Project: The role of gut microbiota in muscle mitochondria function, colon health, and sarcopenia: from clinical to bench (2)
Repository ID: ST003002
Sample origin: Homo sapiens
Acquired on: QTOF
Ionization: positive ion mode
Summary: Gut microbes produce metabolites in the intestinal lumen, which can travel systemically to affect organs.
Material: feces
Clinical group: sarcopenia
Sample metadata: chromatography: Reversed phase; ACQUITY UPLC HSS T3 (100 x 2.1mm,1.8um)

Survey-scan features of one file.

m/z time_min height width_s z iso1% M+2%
118.9 13.61 2.5e2 5 - - -
114.0 13.62 1.1e3 7 - - -
158.0 13.63 3.4e2 18 - - -
100.0 13.64 1.1e3 5 - - -
146.0 13.67 3.7e2 28 - - -
233.0 13.68 4.4e2 26 - - -
81.1 13.70 2.7e2 3 - - -
126.0 13.71 6.2e2 7 - - -
241.0 13.71 3.3e2 6 - - -
131.0 13.72 3.7e2 47 - - -
535.9 13.73 2.6e2 5 - - -
55.9 13.75 3.2e2 11 - - -
127.0 13.77 3.9e2 13 - - -
81.0 13.77 3.1e2 12 - - -
72.0 13.78 6.4e2 3 - - -
159.0 13.79 3.6e2 7 - - -
101.0 13.79 3.3e2 26 - - -
132.0 13.79 3.1e2 8 - - -
114.0 13.79 1.1e3 8 - - -
195.0 13.79 3.2e2 8 - - -
94.0 13.80 4.5e2 117 - - -
116.9 13.80 3.6e2 26 - - -
118.9 13.81 3.0e2 11 - - -
72.0 13.84 7.2e2 5 - - -
101.0 13.84 3.6e2 24 - - -
86.0 13.84 2.6e2 9 - - -
61.5 13.88 5.5e2 27 - - -
184.0 13.91 3.4e2 16 - - -
55.0 13.91 2.8e2 3 - - -
144.0 13.94 2.3e2 3 - - -
